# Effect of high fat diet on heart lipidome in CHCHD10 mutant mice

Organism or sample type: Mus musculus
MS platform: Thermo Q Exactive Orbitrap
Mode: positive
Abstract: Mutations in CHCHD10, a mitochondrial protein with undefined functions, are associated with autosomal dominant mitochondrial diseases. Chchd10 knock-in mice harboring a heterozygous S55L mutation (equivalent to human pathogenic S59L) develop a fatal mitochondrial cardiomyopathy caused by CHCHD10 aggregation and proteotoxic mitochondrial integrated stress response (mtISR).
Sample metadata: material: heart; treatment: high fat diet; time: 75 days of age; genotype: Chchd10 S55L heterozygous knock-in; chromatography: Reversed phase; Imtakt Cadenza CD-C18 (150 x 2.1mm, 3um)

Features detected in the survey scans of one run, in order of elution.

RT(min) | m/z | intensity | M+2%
5.24 | 582.2945 | 2.6e6 | 11
5.24 | 548.2737 | 2.3e6 | 8
5.24 | 353.2678 | 1.0e6 | -
5.24 | 590.3206 | 9.7e5 | -
5.24 | 385.2729 | 8.6e5 | -
5.24 | 596.3336 | 8.2e5 | -
5.24 | 570.2559 | 5.3e5 | -
5.24 | 484.3650 | 4.7e5 | -
5.26 | 393.2600 | 6.7e5 | -
5.26 | 409.2342 | 3.4e5 | -
5.28 | 444.3572 | 1.0e6 | -
5.28 | 579.4252 | 9.1e5 | -
5.28 | 696.4981 | 6.3e5 | -
5.28 | 453.8387 | 3.9e5 | -
5.28 | 613.3268 | 3.8e5 | -
5.28 | 258.2421 | 3.2e5 | -
5.30 | 906.6701 | 1.7e6 | 18
5.30 | 462.3524 | 8.9e5 | -
5.30 | 674.4846 | 8.0e5 | -
5.32 | 494.3231 | 3.6e6 | 7
5.32 | 567.2855 | 8.8e5 | -
5.34 | 557.4118 | 9.6e5 | -
5.34 | 604.2902 | 4.6e5 | -
5.34 | 318.2995 | 4.1e5 | -
5.34 | 309.2416 | 4.0e5 | -
5.34 | 662.2794 | 3.4e5 | -
5.36 | 1039.6698 | 1.2e6 | 24
5.36 | 652.4719 | 9.6e5 | -
5.36 | 300.2526 | 8.8e5 | -
5.36 | 627.2980 | 6.2e5 | -
5.36 | 349.2341 | 4.8e5 | -
5.36 | 322.2344 | 4.5e5 | -
5.36 | 1061.6514 | 4.5e5 | -
5.36 | 344.2787 | 3.7e5 | -
5.36 | 769.5455 | 3.6e5 | -
5.38 | 512.3342 | 8.0e5 | -
5.38 | 610.3078 | 4.8e5 | -
5.38 | 502.3278 | 3.5e5 | -
5.40 | 399.2496 | 2.1e6 | -
5.40 | 535.3994 | 8.0e5 | -
5.40 | 592.3370 | 6.6e5 | -
5.40 | 1052.7637 | 4.3e5 | -
5.42 | 554.3674 | 1.8e6 | -
5.42 | 366.3358 | 1.0e6 | -
5.42 | 630.4587 | 9.8e5 | -
5.42 | 747.5317 | 6.3e5 | -
5.42 | 582.3983 | 6.0e5 | -
5.42 | 575.2974 | 4.5e5 | -
5.42 | 610.3492 | 4.4e5 | -
5.44 | 524.2737 | 2.2e6 | -
5.44 | 572.3335 | 1.4e6 | -
5.44 | 361.2728 | 1.0e6 | -
5.44 | 725.5191 | 6.8e5 | -
5.44 | 559.3227 | 5.3e5 | -
5.44 | 452.2758 | 4.3e5 | -
5.46 | 554.2866 | 2.1e6 | -
5.46 | 608.4462 | 9.7e5 | -
5.46 | 513.3861 | 7.2e5 | -
5.46 | 546.2558 | 5.2e5 | -
5.46 | 1008.7381 | 4.5e5 | -
5.48 | 326.3773 | 1.8e6 | -
5.48 | 293.2103 | 5.4e5 | -
5.48 | 820.5794 | 3.3e5 | -
5.50 | 703.5056 | 8.3e5 | -
5.50 | 639.3426 | 6.3e5 | -
5.52 | 300.2889 | 4.1e6 | -
5.52 | 964.7120 | 1.6e6 | 20
5.52 | 491.3730 | 1.4e6 | -
5.52 | 586.4332 | 1.0e6 | -
5.52 | 681.4929 | 7.4e5 | -
5.52 | 482.8597 | 5.5e5 | -
5.52 | 798.5665 | 4.4e5 | -
5.52 | 640.4568 | 3.5e5 | -
5.54 | 776.5512 | 3.8e5 | -
5.56 | 468.3674 | 5.3e6 | -
5.56 | 558.2944 | 5.0e6 | 8
5.56 | 500.2734 | 1.3e6 | -
5.56 | 659.4797 | 1.1e6 | -
5.56 | 337.2727 | 9.1e5 | -
5.56 | 564.4201 | 8.7e5 | -
5.56 | 593.3005 | 7.8e5 | -
5.56 | 1039.6695 | 5.7e5 | -
5.56 | 627.2982 | 5.1e5 | -
5.56 | 625.7810 | 4.2e5 | -
5.56 | 610.3079 | 4.0e5 | -
5.56 | 522.2566 | 3.4e5 | -
5.58 | 528.3076 | 1.4e6 | -
5.58 | 470.3841 | 7.5e5 | -
5.58 | 754.5395 | 5.6e5 | -
5.58 | 498.2819 | 4.1e5 | -
5.58 | 611.1065 | 3.9e5 | -
5.58 | 674.4796 | 3.4e5 | -
5.58 | 548.3334 | 3.4e5 | -
5.60 | 295.2261 | 1.3e6 | -
5.60 | 277.2155 | 1.0e6 | -
5.60 | 637.4669 | 9.4e5 | -
5.60 | 317.2081 | 9.0e5 | -
5.60 | 586.3490 | 6.3e5 | -
5.60 | 732.5247 | 5.5e5 | -
5.62 | 786.5989 | 1.3e6 | -
